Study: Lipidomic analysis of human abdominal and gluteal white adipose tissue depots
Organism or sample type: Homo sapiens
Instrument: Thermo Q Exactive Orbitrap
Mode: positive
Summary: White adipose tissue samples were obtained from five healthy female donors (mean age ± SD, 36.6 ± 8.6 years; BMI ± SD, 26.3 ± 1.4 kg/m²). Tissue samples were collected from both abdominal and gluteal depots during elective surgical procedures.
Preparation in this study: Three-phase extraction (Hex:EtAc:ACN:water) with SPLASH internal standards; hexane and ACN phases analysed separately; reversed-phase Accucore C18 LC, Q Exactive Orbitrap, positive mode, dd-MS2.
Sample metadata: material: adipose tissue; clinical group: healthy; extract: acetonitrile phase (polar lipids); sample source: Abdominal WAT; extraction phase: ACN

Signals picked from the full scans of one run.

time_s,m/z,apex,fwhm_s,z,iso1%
748,626.5373,2.7e5,24,1,50
748,358.2017,2.3e5,554,1,33
748,574.5415,1.2e5,19,-,-
751,600.5212,5.8e5,30,1,37
751,840.5111,4.4e5,14,1,61
751,808.6397,2.5e5,16,-,-
751,908.4991,2.1e5,14,-,-
751,621.4510,1.8e5,21,-,-
751,857.5018,1.4e5,11,-,-
751,654.5702,9.6e4,32,-,-
751,587.5428,9.4e4,11,-,-
751,629.5559,8.5e4,67,-,-
751,782.6033,8.0e4,19,-,-
754,774.6300,4.9e5,21,1,17
754,934.8092,2.6e5,11,1,60
754,784.6235,1.1e5,43,-,-
754,659.4825,9.2e4,70,-,-
754,400.1822,8.3e4,116,-,-
754,261.0929,7.4e4,75,-,-
754,277.2166,6.3e4,30,-,-
757,738.5428,1.5e5,16,-,-
757,826.6292,9.1e4,11,-,-
757,375.3225,8.1e4,97,-,-
759,968.7103,5.7e5,16,1,62
759,913.7464,3.6e5,11,1,60
759,901.6366,2.0e5,19,1,45
759,908.7895,1.4e5,11,-,-
759,577.4804,1.2e5,13,-,-
759,811.7477,8.6e4,13,-,-
759,330.2641,7.1e4,46,-,-
762,826.5723,4.3e5,19,1,57
762,772.5869,3.9e5,16,1,53
762,946.5742,2.7e5,22,1,55
762,895.5767,2.6e5,19,1,50
762,811.0989,2.5e5,13,-,-
762,964.6781,2.3e5,11,-,-
762,868.5564,2.1e5,16,1,59
762,661.5744,1.2e5,11,-,-
762,799.6065,1.1e5,11,-,-
762,734.6057,1.1e5,43,-,-
762,417.3020,9.8e4,353,-,-
762,761.6202,9.0e4,13,-,-
762,841.6486,8.0e4,13,-,-
762,474.3801,8.0e4,1123,-,-
762,356.9099,7.6e4,30,-,-
765,788.6764,4.2e5,19,-,-
765,779.5793,3.2e5,16,-,-
765,551.5516,1.7e5,11,-,-
765,800.5560,1.6e5,13,-,-
765,1014.5613,1.0e5,16,-,-
765,358.8543,6.9e4,27,-,-
767,689.5345,1.6e5,46,1,69
767,385.2105,1.4e5,331,-,-
767,324.2175,1.1e5,640,-,-
767,308.2800,7.0e4,32,-,-
770,776.5575,5.9e5,16,1,55
770,798.5392,2.5e5,19,1,47
770,852.5695,1.5e5,19,1,51
770,684.5788,1.2e5,54,-,-
770,615.9576,8.0e4,32,-,-
770,257.0999,7.0e4,43,-,-
773,922.2917,5.1e5,11,1,85
773,358.3687,9.2e4,409,-,-
775,807.5652,2.5e5,11,-,-
775,849.6081,2.4e5,16,1,52
775,566.5522,1.8e5,11,-,-
775,609.5942,1.5e5,11,-,-
775,798.5977,8.4e4,32,-,-
775,917.5975,8.0e4,11,-,-
778,858.5217,2.6e5,11,-,-
778,945.7109,1.8e5,21,-,-
778,712.6110,1.1e5,87,-,-
778,457.2743,7.4e4,319,-,-
778,647.3838,6.5e4,24,-,-
778,263.2374,6.0e4,32,-,-
778,682.6007,6.0e4,32,-,-
778,270.2148,5.9e4,13,-,-
781,875.6246,1.8e5,19,1,52
781,459.3033,6.3e4,27,-,-
781,571.9324,5.9e4,24,-,-
783,720.5550,1.8e5,19,-,-
783,848.6544,1.0e5,19,-,-
783,527.4053,8.3e4,51,-,-
786,714.5895,2.2e5,13,-,-
786,619.4922,1.8e5,19,-,-
786,614.5357,1.5e5,19,-,-
789,776.6178,4.0e5,22,1,43
789,475.4158,3.8e5,11,-,-
789,419.3527,1.7e5,11,-,-
789,531.4780,1.3e5,11,-,-
789,356.9103,7.5e4,281,-,-
789,409.2725,6.7e4,27,-,-
791,824.5564,2.9e5,14,1,50
791,1134.7904,2.2e5,11,1,78
794,801.6777,3.6e5,19,-,-
794,831.6969,3.1e5,19,1,55
794,822.6568,1.0e5,11,-,-
797,962.7238,1.3e5,11,-,-
797,424.8981,9.0e4,369,-,-
797,376.2705,5.4e4,25,-,-
800,850.6706,2.8e5,30,1,55
800,806.6072,2.2e5,11,-,-
800,825.6908,1.8e5,30,1,59
800,358.1512,6.3e4,27,-,-
802,936.7074,2.6e5,14,1,57
802,436.8719,1.4e5,436,-,-
802,408.9202,6.3e4,33,-,-
802,306.2432,6.0e4,38,-,-
805,986.7233,5.2e5,14,1,69
805,846.6239,3.6e5,16,1,52
805,288.9226,2.8e5,409,-,-
805,300.8960,2.4e5,471,-,-
805,822.6385,9.5e4,14,-,-
805,868.6060,8.6e4,14,-,-
805,342.8695,6.2e4,22,-,-
805,494.8308,5.9e4,49,-,-
805,464.8954,5.6e4,27,-,-
808,802.6333,5.0e5,22,1,48
808,358.8547,8.5e4,398,-,-
808,572.8486,7.0e4,46,-,-
808,709.8268,6.6e4,27,-,-
811,603.5232,4.0e5,14,1,41
811,783.6106,1.7e5,16,-,-
811,772.5453,1.6e5,380,1,46
811,876.6873,1.5e5,27,1,63
811,818.1901,1.5e5,16,1,78
811,756.6362,1.3e5,22,-,-
811,504.8611,9.9e4,273,-,-
811,374.0639,5.6e4,30,-,-
813,643.5289,6.1e5,14,1,40
813,596.6106,2.3e5,11,-,-
813,698.5937,1.4e5,38,1,50
813,385.8738,7.1e4,73,-,-
813,257.1368,6.3e4,46,-,-
816,1108.7745,5.8e5,14,1,61
816,662.5733,5.2e5,14,1,45
816,667.5287,5.0e5,14,1,44
816,994.7196,3.2e5,14,1,65
816,1130.7561,2.6e5,14,-,-
816,762.6544,1.5e5,19,-,-
816,497.4258,6.1e4,44,-,-
816,362.2909,5.3e4,19,-,-
819,962.7230,2.7e5,14,-,-
819,802.5752,2.0e5,11,-,-
819,339.2897,1.2e5,43,-,-
819,824.5564,9.7e4,11,-,-
819,360.1511,6.8e4,278,-,-
819,714.4715,6.8e4,33,-,-
819,401.2184,6.7e4,38,-,-
819,328.0122,5.6e4,22,-,-
821,824.6540,2.9e5,52,1,56
821,826.6676,2.9e5,24,1,46
821,842.5273,2.3e5,14,-,-
821,910.5147,1.3e5,11,-,-
821,805.6807,1.0e5,14,-,-
821,483.3426,7.2e4,235,-,-
824,821.6523,4.4e5,27,1,41
824,795.6384,3.4e5,25,-,-
824,852.6850,1.1e5,27,-,-
824,459.3031,7.7e4,363,-,-
824,371.1019,6.3e4,11,-,-
827,591.4973,3.4e5,13,1,42
827,654.5686,1.7e5,51,1,50
827,659.5240,1.6e5,38,-,-
827,299.0623,1.1e5,11,-,-
827,659.4834,9.0e4,167,-,-
827,253.1804,8.2e4,76,-,-
827,553.3918,6.2e4,92,-,-
830,704.5565,1.5e5,11,-,-
830,842.6631,8.9e4,38,-,-
830,370.2957,6.0e4,22,-,-
832,628.5525,4.4e5,30,1,47
832,633.5083,4.1e5,22,1,40
832,997.3121,2.7e5,11,1,85
832,996.3116,2.6e5,11,-,-
832,649.4823,1.1e5,16,-,-
835,903.6557,6.2e5,16,1,54
835,941.7799,1.9e5,11,-,-
835,920.6461,1.4e5,19,-,-
835,363.2288,6.7e4,16,-,-
838,756.5917,3.8e5,27,1,55
838,481.4740,2.6e5,13,-,-
838,971.6451,2.3e5,19,1,64
838,893.6266,1.4e5,19,-,-
838,1039.6307,1.2e5,21,-,-
838,816.5706,8.7e4,393,-,-
838,294.2411,8.0e4,162,-,-
838,601.5239,5.9e4,27,-,-
840,946.7229,5.1e5,13,1,61
840,968.7033,1.5e5,11,-,-
840,726.6249,9.6e4,76,-,-
840,376.2705,6.5e4,111,-,-
840,627.2384,5.9e4,54,-,-
840,531.4094,5.8e4,408,-,-
843,646.6150,3.1e5,13,1,41
843,839.7004,2.9e5,27,1,59
843,668.5973,2.8e5,11,1,40
843,685.5390,6.6e4,11,-,-
843,526.8653,6.5e4,116,-,-
843,408.9200,6.1e4,30,-,-
848,920.7132,3.3e5,13,1,60
848,368.8835,1.8e5,484,-,-
848,792.6735,9.7e4,13,-,-
848,709.8268,7.0e4,27,-,-
848,306.2432,5.7e4,24,-,-
851,317.8861,6.2e4,92,-,-
851,480.8418,6.1e4,60,-,-
851,374.0638,6.0e4,200,-,-
851,340.9323,5.7e4,11,-,-
851,340.3944,5.5e4,60,-,-
854,838.6326,7.0e4,35,-,-
854,773.5487,6.3e4,186,-,-
857,1122.7899,1.8e5,11,-,-
857,766.6569,1.2e5,22,-,-
857,849.6831,1.1e5,38,-,-
857,483.6480,1.0e5,222,-,-
857,375.3227,6.7e4,51,-,-
859,488.3595,7.0e4,149,-,-
859,252.0507,5.6e4,19,-,-
862,946.7268,5.3e5,13,1,56
862,791.6359,3.0e5,24,1,23
862,774.6022,2.0e5,22,1,53
862,685.5388,1.8e5,11,-,-
862,680.5833,1.8e5,13,-,-
862,894.6305,1.8e5,21,1,46
862,740.6411,1.3e5,25,-,-
862,825.6258,1.1e5,14,-,-
862,681.4210,9.8e4,19,-,-
862,476.3302,8.2e4,305,-,-
862,537.3573,8.1e4,65,-,-
862,702.4143,7.3e4,11,-,-
862,372.0668,6.2e4,328,-,-
865,365.1063,3.0e5,858,-,-
865,945.6268,2.4e5,19,1,54
865,1013.6141,1.3e5,16,-,-
865,867.6096,1.3e5,19,-,-
865,1081.6039,9.0e4,14,-,-
865,363.2286,7.0e4,30,-,-
865,312.2535,6.9e4,154,-,-
865,306.8524,5.6e4,24,-,-
867,620.5997,2.0e5,13,-,-
867,642.5827,1.4e5,11,-,-
867,371.3276,6.2e4,22,-,-
867,362.2908,6.1e4,51,-,-
867,330.0091,5.3e4,24,-,-
867,300.2175,5.1e4,43,-,-
870,626.5379,6.1e4,49,-,-
870,475.3110,6.0e4,208,-,-
873,817.7054,1.0e5,24,-,-
873,400.1823,6.8e4,103,-,-
873,494.8311,6.8e4,186,-,-
876,787.5423,1.9e5,11,-,-
876,328.0122,5.7e4,46,-,-
878,784.6676,2.3e5,13,-,-
878,806.6497,1.7e5,11,-,-
878,874.6560,5.7e4,11,-,-
878,698.5932,5.6e4,22,-,-
878,659.9854,4.9e4,16,-,-
881,784.6244,9.0e4,11,-,-
881,481.2850,5.0e4,24,-,-
884,878.7018,2.8e5,30,1,60
884,964.7395,2.2e5,11,1,59
886,385.8739,6.5e4,124,-,-
889,782.5709,9.2e4,52,-,-
889,704.5811,4.7e4,24,-,-
892,1136.8066,5.0e5,14,1,60
892,1158.7884,2.3e5,11,-,-
892,572.8490,6.9e4,197,-,-
892,351.2439,6.2e4,24,-,-
892,301.9010,5.9e4,22,-,-
892,353.2691,5.8e4,124,-,-
895,290.8671,9.2e4,420,-,-
895,527.4054,7.3e4,148,-,-
897,492.8857,4.9e4,54,-,-
900,432.3331,5.0e4,43,-,-
903,854.7016,2.5e5,25,1,56
903,758.6078,2.2e5,22,1,51
903,791.6917,9.1e4,16,-,-
903,780.5902,5.6e4,11,-,-
903,453.3990,5.5e4,33,-,-
905,638.6575,4.5e5,16,1,43
905,891.6562,1.6e5,22,1,57
905,645.5447,8.9e4,11,-,-
905,640.5890,8.5e4,11,-,-
905,833.7123,7.6e4,19,-,-
905,626.5374,6.1e4,27,-,-
905,372.1669,5.1e4,43,-,-
908,661.5396,1.7e5,32,1,41
908,852.6861,1.1e5,30,1,55
908,270.2150,5.2e4,54,-,-
908,640.8355,4.8e4,14,-,-
908,333.3352,4.7e4,41,-,-
911,272.9451,1.1e5,607,-,-
916,619.5290,2.5e5,13,-,-
916,614.5738,8.4e4,11,-,-
916,356.3895,5.8e4,76,-,-
916,252.0507,4.9e4,54,-,-
919,974.7531,2.4e5,13,1,60
922,648.6307,2.5e5,19,1,45
922,670.6135,2.0e5,11,-,-
922,426.8428,8.9e4,406,-,-
922,532.8834,5.3e4,38,-,-
924,841.7191,4.0e5,38,1,56
924,713.5710,1.1e5,30,-,-
924,734.6309,5.5e4,11,-,-
924,371.1022,5.3e4,19,-,-
924,746.5664,4.9e4,67,-,-
924,563.8228,4.8e4,13,-,-
927,708.6153,1.6e5,32,1,51
927,776.6538,8.2e4,27,-,-
927,553.4609,5.9e4,65,-,-
927,375.3227,5.5e4,22,-,-
927,682.3650,4.5e4,11,-,-
932,682.5999,2.5e5,19,1,51
932,687.5552,1.8e5,16,-,-
932,537.5730,1.5e5,14,-,-
932,844.6799,5.6e4,19,-,-
935,757.6124,1.2e5,11,-,-
938,483.9826,6.4e4,213,-,-
938,890.7822,5.7e4,19,-,-
938,291.1947,5.5e4,33,-,-
938,341.2329,4.8e4,41,-,-
938,432.3331,4.8e4,13,-,-
941,516.3917,5.5e4,35,-,-
941,714.4707,5.3e4,22,-,-
941,786.6572,5.2e4,16,-,-
941,390.3226,5.0e4,67,-,-
941,550.4183,4.9e4,22,-,-
943,782.5848,3.5e5,14,1,47
943,787.5398,3.5e5,14,1,53
943,656.5840,2.4e5,22,1,45
943,541.4519,5.1e4,95,-,-
943,768.6731,5.1e4,11,-,-
943,481.2851,4.8e4,38,-,-
946,648.6310,2.0e5,14,-,-
946,670.6140,1.6e5,11,-,-
946,973.6588,1.4e5,22,1,61
946,692.6564,9.6e4,11,-,-
946,370.2957,5.9e4,309,-,-
946,340.3945,5.5e4,35,-,-
946,878.8174,5.3e4,32,-,-
946,300.2176,4.7e4,35,-,-
949,905.6708,3.4e5,24,1,57
949,622.6149,2.1e5,11,-,-
949,644.5969,1.7e5,11,-,-
949,1041.6468,9.5e4,22,-,-
949,895.6416,7.9e4,24,-,-
951,922.6626,7.5e4,22,-,-
951,293.1736,5.7e4,250,-,-
954,812.7019,1.4e5,11,-,-
954,834.6813,1.3e5,11,-,-
954,672.5271,5.2e4,35,-,-
957,445.6373,6.5e4,51,-,-
957,505.3911,6.1e4,73,-,-
957,584.5262,5.1e4,70,-,-
959,314.2778,4.8e4,43,-,-
962,366.1094,4.9e4,27,-,-
965,270.3162,4.8e4,40,-,-
965,575.1264,4.6e4,27,-,-
967,829.7179,4.5e5,51,1,49
970,880.7600,5.9e4,59,-,-
973,981.2812,6.0e5,13,1,90
973,980.2805,5.8e5,13,-,-
973,721.6128,3.1e5,11,-,-
973,743.5949,2.1e5,11,-,-
973,255.1961,5.2e4,45,-,-
973,906.8286,4.6e4,21,-,-
975,856.7161,1.4e5,29,1,52
975,340.3945,5.2e4,24,-,-
978,862.7515,5.4e4,29,-,-
978,562.8192,4.6e4,32,-,-
981,690.5740,7.6e4,27,-,-
981,676.6621,6.4e4,11,-,-
981,453.3991,5.5e4,94,-,-
981,823.7597,5.1e4,21,-,-
981,270.2149,5.1e4,75,-,-
981,782.5706,4.9e4,54,-,-
983,668.6570,6.9e4,11,-,-
983,453.1671,5.3e4,94,-,-
983,402.3586,4.8e4,84,-,-
986,684.6151,1.9e5,40,1,46
986,476.3089,5.4e4,64,-,-
986,773.6254,4.1e4,16,-,-
989,363.2287,4.7e4,29,-,-
991,741.6027,1.8e5,27,1,43
991,689.5708,1.5e5,27,-,-
991,714.4704,6.7e4,108,-,-
991,571.9331,4.7e4,19,-,-
991,400.1825,4.6e4,35,-,-
994,736.6469,2.0e5,27,1,52
997,710.6310,2.2e5,40,1,53
997,715.5868,1.7e5,35,1,47
997,526.8654,5.6e4,13,-,-
997,670.5638,4.9e4,27,-,-
1000,647.5600,1.3e5,14,-,-
1000,252.0507,4.9e4,72,-,-
1000,593.9457,4.3e4,32,-,-
1005,762.6624,1.3e5,16,1,56
1005,767.6178,1.1e5,22,-,-
1005,390.3225,4.8e4,16,-,-
